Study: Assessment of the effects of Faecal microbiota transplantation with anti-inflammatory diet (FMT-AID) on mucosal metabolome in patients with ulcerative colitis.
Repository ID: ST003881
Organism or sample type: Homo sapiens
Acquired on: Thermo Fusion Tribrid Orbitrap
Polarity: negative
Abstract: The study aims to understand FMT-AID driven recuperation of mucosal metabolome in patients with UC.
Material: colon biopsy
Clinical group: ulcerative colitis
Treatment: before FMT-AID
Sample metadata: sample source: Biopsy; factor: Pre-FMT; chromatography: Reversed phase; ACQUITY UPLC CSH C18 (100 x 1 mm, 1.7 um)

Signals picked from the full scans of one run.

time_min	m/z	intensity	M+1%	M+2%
2.29	151.030	2.5e4	-	-
2.29	270.976	1.7e4	-	-
2.29	370.995	1.3e4	-	-
2.29	183.994	8.2e3	-	-
2.29	303.131	7.0e3	-	-
2.29	226.016	6.9e3	-	-
2.29	201.113	6.3e3	-	-
2.32	448.077	9.7e3	-	-
2.32	362.051	6.0e3	-	-
2.35	351.113	7.8e4	17	-
2.35	372.105	6.7e4	17	-
2.35	243.054	8.2e3	-	-
2.35	231.099	6.8e3	-	-
2.35	317.045	6.8e3	-	-
2.38	196.885	9.7e3	-	-
2.38	95.025	8.6e3	-	-
2.41	360.153	6.7e4	17	-
2.41	232.998	3.4e4	-	-
2.41	191.946	3.3e4	-	-
2.41	324.989	1.6e4	-	-
2.41	206.049	1.4e4	-	-
2.41	378.012	1.4e4	-	-
2.41	251.976	1.3e4	-	-
2.41	156.030	8.5e3	-	-
2.41	116.931	8.4e3	-	-
2.41	112.023	8.2e3	-	-
2.41	196.062	8.1e3	-	-
2.44	171.027	8.9e4	-	-
2.44	175.025	4.9e4	-	-
2.44	316.042	4.5e4	-	-
2.44	247.963	4.0e4	-	-
2.44	418.097	3.7e4	-	-
2.44	383.123	3.6e4	-	-
2.44	310.025	3.5e4	-	-
2.44	299.135	1.3e4	-	-
2.44	185.963	1.2e4	-	-
2.44	118.998	1.2e4	-	-
2.44	300.026	1.2e4	-	-
2.44	384.029	9.7e3	-	-
2.44	333.052	9.1e3	-	-
2.44	175.042	9.0e3	-	-
2.44	157.014	7.8e3	-	-
2.44	147.047	7.4e3	-	-
2.44	173.009	6.9e3	-	-
2.44	295.094	6.4e3	-	-
2.47	209.057	4.4e4	-	-
2.47	173.539	3.3e4	-	-
2.47	456.084	1.5e4	-	-
2.47	284.026	1.4e4	-	-
2.47	424.136	1.1e4	-	-
2.47	300.986	9.9e3	-	-
2.47	297.945	9.8e3	-	-
2.47	259.934	9.8e3	-	-
2.47	202.965	8.2e3	-	-
2.50	359.073	9.9e4	15	-
2.50	189.040	9.8e4	9	-
2.50	234.986	1.2e4	-	-
2.50	594.179	9.7e3	-	-
2.50	327.998	9.3e3	-	-
2.50	194.054	8.4e3	-	-
2.50	75.010	6.4e3	-	-
2.53	374.121	9.8e4	11	-
2.53	88.988	7.7e4	-	-
2.53	88.040	5.1e4	-	-
2.53	198.038	3.7e4	-	-
2.53	347.110	2.7e4	-	-
2.53	289.121	1.7e4	-	-
2.53	243.068	1.2e4	-	-
2.53	260.009	9.7e3	-	-
2.53	100.004	8.8e3	-	-
2.53	349.089	8.5e3	-	-
2.53	411.069	7.5e3	-	-
2.53	523.053	7.0e3	-	-
2.53	75.010	5.9e3	-	-
2.56	387.985	9.1e4	11	-
2.56	357.055	8.0e4	11	-
2.56	333.094	7.9e4	13	-
2.56	341.039	7.8e4	9	-
2.56	319.078	7.5e4	14	-
2.56	473.074	3.3e4	-	-
2.56	290.065	2.4e4	-	-
2.56	264.137	2.4e4	-	-
2.56	244.060	2.3e4	-	-
2.56	331.079	1.9e4	-	-
2.56	325.045	1.7e4	-	-
2.56	342.987	1.7e4	-	-
2.56	373.020	1.6e4	-	-
2.56	333.032	1.1e4	-	-
2.56	541.061	9.3e3	-	-
2.56	419.026	9.3e3	-	-
2.56	441.008	8.6e3	-	-
2.56	72.267	7.6e3	-	-
2.56	248.910	7.1e3	-	-
2.56	330.061	6.6e3	-	-
2.56	419.100	6.4e3	-	-
2.56	98.939	5.5e3	-	-
2.56	137.036	4.8e3	-	-
2.59	379.037	7.2e4	13	-
2.59	200.056	2.9e4	-	-
2.59	289.078	2.6e4	-	-
2.59	276.018	2.3e4	-	-
2.59	110.025	2.2e4	-	-
2.59	455.972	2.2e4	-	-
2.59	269.059	2.1e4	-	-
2.59	406.105	2.0e4	-	-
2.59	554.123	1.7e4	-	-
2.59	140.035	1.6e4	-	-
2.59	307.055	1.5e4	-	-
2.59	260.045	1.4e4	-	-
2.59	243.056	1.3e4	-	-
2.59	438.985	8.9e3	-	-
2.59	231.020	8.4e3	-	-
2.59	327.024	7.4e3	-	-
2.59	85.029	6.1e3	-	-
2.59	268.062	5.7e3	-	-
2.62	275.010	6.7e4	-	-
2.62	130.087	3.8e4	-	-
2.62	278.018	2.3e4	-	-
2.62	243.070	2.1e4	-	-
2.62	437.967	1.7e4	-	-
2.62	333.058	1.1e4	-	-
2.62	361.999	9.0e3	-	-
2.62	363.107	7.8e3	-	-
2.62	377.956	7.7e3	-	-
2.62	91.099	5.4e3	-	-
2.65	321.015	5.2e4	-	-
2.65	91.013	4.2e4	-	-
2.65	370.998	1.8e4	-	-
2.65	196.985	1.7e4	-	-
2.65	342.997	1.3e4	-	-
2.65	88.004	1.3e4	-	-
2.65	326.972	1.2e4	-	-
2.65	324.993	1.2e4	-	-
2.65	456.990	1.1e4	-	-
2.65	328.033	8.0e3	-	-
2.65	480.067	7.3e3	-	-
2.68	389.003	1.7e4	-	-
2.68	183.066	6.8e3	-	-
2.68	486.084	6.6e3	-	-
2.71	72.993	5.8e4	-	-
2.71	226.918	4.1e4	-	-
2.71	157.901	3.6e4	-	-
2.71	166.015	1.3e4	-	-
2.71	242.176	1.1e4	-	-
2.71	162.934	9.9e3	-	-
2.71	123.946	8.8e3	-	-
2.71	248.078	6.2e3	-	-
2.71	139.015	4.7e3	-	-
2.74	184.986	2.1e4	-	-
2.74	112.999	1.9e4	-	-
2.74	189.021	1.4e4	-	-
2.74	75.010	7.7e3	-	-
2.74	114.056	6.6e3	-	-
2.74	174.960	6.2e3	-	-
2.74	97.959	5.6e3	-	-
2.74	169.051	5.4e3	-	-
2.77	357.924	8.1e3	-	-
2.77	139.040	7.7e3	-	-
2.77	127.003	7.2e3	-	-
2.80	198.936	6.4e4	-	-
2.80	142.914	1.6e4	-	-
2.80	228.997	1.3e4	-	-
2.80	222.041	1.3e4	-	-
2.80	143.933	1.2e4	-	-
2.80	158.893	8.5e3	-	-
2.80	309.109	7.7e3	-	-
2.80	91.235	7.0e3	-	-
2.83	91.013	3.7e4	-	-
2.83	186.904	2.8e4	-	-
2.83	281.950	1.4e4	-	-
2.83	102.949	9.0e3	-	-
2.83	98.964	8.3e3	-	-
2.83	337.889	6.7e3	-	-
2.83	283.903	6.5e3	-	-
2.83	199.936	6.2e3	-	-
2.83	174.077	5.9e3	-	-
2.86	239.067	5.1e4	-	-
2.86	174.023	4.7e4	-	-
2.86	90.994	4.4e4	-	-
2.86	235.945	1.3e4	-	-
2.86	219.931	1.1e4	-	-
2.86	142.953	1.0e4	-	-
2.86	309.998	1.0e4	-	-
2.86	202.916	1.0e4	-	-
2.86	234.977	9.9e3	-	-
2.86	130.033	8.4e3	-	-
2.86	221.082	8.3e3	-	-
2.86	100.004	8.1e3	-	-
2.86	75.001	6.8e3	-	-
2.89	242.011	4.0e4	-	-
2.89	258.916	1.6e4	-	-
2.89	303.981	1.1e4	-	-
2.89	102.933	1.1e4	-	-
2.89	90.997	1.1e4	-	-
2.89	155.874	9.7e3	-	-
2.89	178.880	8.3e3	-	-
2.89	174.934	7.2e3	-	-
2.89	75.016	7.0e3	-	-
2.89	135.902	7.0e3	-	-
2.89	198.885	6.0e3	-	-
2.92	336.060	2.9e4	-	-
2.92	146.923	2.7e4	-	-
2.92	112.999	2.0e4	-	-
2.92	133.050	1.6e4	-	-
2.92	285.073	1.4e4	-	-
2.92	325.065	1.2e4	-	-
2.92	437.849	9.0e3	-	-
2.92	203.936	8.6e3	-	-
2.92	403.879	8.4e3	-	-
2.92	199.098	7.6e3	-	-
2.92	197.032	7.2e3	-	-
2.92	263.071	6.6e3	-	-
2.92	176.035	6.1e3	-	-
2.92	291.875	5.7e3	-	-
2.92	514.893	5.6e3	-	-
2.92	166.059	5.1e3	-	-
2.95	303.084	6.2e4	12	-
2.95	91.013	4.0e4	-	-
2.95	241.883	3.6e4	-	-
2.95	146.938	3.2e4	-	-
2.95	232.998	1.3e4	-	-
2.95	73.970	1.2e4	-	-
2.95	391.900	1.1e4	-	-
2.95	160.070	9.2e3	-	-
2.95	161.894	8.6e3	-	-
2.95	201.113	5.7e3	-	-
2.95	90.908	5.4e3	-	-
2.97	190.928	7.2e4	-	-
2.97	171.027	4.1e4	-	-
2.97	173.007	2.1e4	-	-
2.97	104.021	2.1e4	-	-
2.97	375.878	1.6e4	-	-
2.97	150.026	1.1e4	-	-
2.97	164.895	9.1e3	-	-
2.97	283.913	8.5e3	-	-
2.97	101.005	7.8e3	-	-
2.97	247.924	7.7e3	-	-
2.97	79.957	5.2e3	-	-
3.00	142.996	3.2e4	-	-
3.00	162.893	1.8e4	-	-
3.00	248.919	1.5e4	-	-
3.00	232.935	1.0e4	-	-
3.00	139.040	8.7e3	-	-
3.00	170.941	8.5e3	-	-
3.00	196.941	7.5e3	-	-
3.00	172.061	7.2e3	-	-
3.00	385.868	6.8e3	-	-
3.00	307.856	6.5e3	-	-
3.03	216.034	2.8e4	-	-
3.03	371.901	2.7e4	-	-
3.03	179.936	2.4e4	-	-
3.03	275.919	1.9e4	-	-
3.03	309.870	1.3e4	-	-
3.03	163.941	1.3e4	-	-
3.03	232.029	1.0e4	-	-
3.03	237.908	8.7e3	-	-
3.03	443.866	7.7e3	-	-
3.03	155.071	6.8e3	-	-
3.03	199.981	6.5e3	-	-
3.03	297.901	6.5e3	-	-
3.03	146.046	6.1e3	-	-
3.06	151.023	2.5e4	-	-
3.06	205.936	2.3e4	-	-
3.06	232.945	1.3e4	-	-
3.06	190.888	1.3e4	-	-
3.06	251.938	1.0e4	-	-
3.06	316.887	1.0e4	-	-
3.06	180.912	9.7e3	-	-
3.06	252.904	9.2e3	-	-
3.06	300.902	7.6e3	-	-
3.06	176.952	7.5e3	-	-
3.06	162.940	5.5e3	-	-
3.09	164.947	7.7e4	-	-
3.09	207.015	4.5e4	-	-
3.09	105.017	4.2e4	-	-
3.09	184.916	3.1e4	-	-
3.09	246.887	2.5e4	-	-
3.09	248.900	2.2e4	-	-
3.09	339.992	2.0e4	-	-
3.09	291.865	1.7e4	-	-
3.09	208.935	1.4e4	-	-
3.09	237.930	1.1e4	-	-
3.09	132.868	9.5e3	-	-
3.09	268.869	8.8e3	-	-
3.09	140.994	6.5e3	-	-
3.09	172.937	6.0e3	-	-
3.09	188.933	5.0e3	-	-
3.12	161.045	9.8e4	-	-
3.12	261.851	2.2e4	-	-
3.12	372.902	2.0e4	-	-
3.12	204.967	1.6e4	-	-
3.12	254.917	1.3e4	-	-
3.12	328.904	1.2e4	-	-
3.12	163.897	9.2e3	-	-
3.12	197.940	8.0e3	-	-
3.12	329.839	7.9e3	-	-
3.12	119.907	7.6e3	-	-
3.12	326.904	7.2e3	-	-
3.12	184.993	6.9e3	-	-
3.12	118.051	6.2e3	-	-
3.12	246.937	5.9e3	-	-
3.15	361.091	1.4e4	-	-
3.15	359.871	1.2e4	-	-
3.15	188.888	9.1e3	-	-
3.15	320.886	9.1e3	-	-
3.15	184.890	8.1e3	-	-
3.15	240.903	8.1e3	-	-
3.15	286.908	8.1e3	-	-
3.15	160.066	7.5e3	-	-
3.15	209.935	7.1e3	-	-
3.15	145.031	6.0e3	-	-
3.18	166.051	3.1e4	-	-
3.18	233.947	1.3e4	-	-
3.18	257.078	9.9e3	-	-
3.18	384.936	9.2e3	-	-
3.18	414.043	8.7e3	-	-
3.18	325.901	8.5e3	-	-
3.18	277.877	7.0e3	-	-
3.18	192.890	5.9e3	-	-
3.21	91.001	3.0e4	-	-
3.21	67.905	1.3e4	-	-
3.21	649.092	1.3e4	-	-
3.21	139.015	6.9e3	-	-
3.21	306.077	6.7e3	-	-
3.21	168.991	6.6e3	-	-
3.24	633.127	8.6e4	23	-
3.24	303.914	4.9e4	-	-
3.24	98.956	4.2e4	-	-
3.24	233.931	3.6e4	-	-
3.24	186.929	3.2e4	-	-
3.24	655.109	2.0e4	-	-
3.24	664.057	1.9e4	-	-
3.24	273.002	1.5e4	-	-
3.24	671.074	9.6e3	-	-
3.24	311.834	9.2e3	-	-
3.24	433.872	8.6e3	-	-
3.24	372.225	7.8e3	-	-
3.24	213.888	7.5e3	-	-
3.24	385.874	6.5e3	-	-
3.24	127.004	5.9e3	-	-
3.27	353.896	3.1e4	-	-
3.27	236.930	2.5e4	-	-
3.27	205.933	1.8e4	-	-
3.27	260.916	1.6e4	-	-
3.27	199.072	1.3e4	-	-
3.27	162.934	1.0e4	-	-
3.27	579.027	1.0e4	-	-
3.27	240.871	8.9e3	-	-
3.27	424.818	8.0e3	-	-
3.27	373.192	5.9e3	-	-
3.27	161.026	5.6e3	-	-
3.30	91.013	4.1e4	-	-
3.30	98.025	1.4e4	-	-
3.30	182.046	7.5e3	-	-
3.30	228.960	6.8e3	-	-
3.33	365.884	2.4e4	-	-
3.33	332.099	1.3e4	-	-
3.33	356.831	1.3e4	-	-
3.33	231.099	1.1e4	-	-
3.33	336.891	8.6e3	-	-
3.33	187.889	8.2e3	-	-
3.33	357.873	6.6e3	-	-
3.33	309.857	6.4e3	-	-
3.33	241.900	5.2e3	-	-
3.33	150.982	5.2e3	-	-
3.33	96.962	5.0e3	-	-
3.36	369.000	3.8e4	-	-
3.36	225.897	2.9e4	-	-
3.36	307.891	2.6e4	-	-
3.36	376.086	1.2e4	-	-
3.36	369.861	1.1e4	-	-
3.36	472.166	1.1e4	-	-
3.36	420.841	9.8e3	-	-
3.36	218.067	9.5e3	-	-
3.36	243.947	9.4e3	-	-
3.36	226.966	9.2e3	-	-
3.36	421.884	8.5e3	-	-
3.36	148.939	6.7e3	-	-
3.36	266.924	6.7e3	-	-
3.36	180.900	6.3e3	-	-
3.36	100.926	5.7e3	-	-
3.36	91.099	5.5e3	-	-
3.39	264.137	5.8e4	14	-
3.39	360.971	2.6e4	-	-
3.39	113.061	7.4e3	-	-
3.39	159.030	7.4e3	-	-
3.39	238.932	7.4e3	-	-
3.39	337.889	7.2e3	-	-
3.39	443.866	6.3e3	-	-
3.39	322.905	6.1e3	-	-
3.39	200.933	5.1e3	-	-
3.42	303.055	3.4e4	-	-
3.42	91.001	3.3e4	-	-
3.42	316.948	2.4e4	-	-
3.42	352.854	2.1e4	-	-
3.42	236.927	1.3e4	-	-
3.42	89.033	1.3e4	-	-
3.42	446.906	1.2e4	-	-
3.45	310.931	6.2e4	-	-
3.45	157.012	3.5e4	-	-
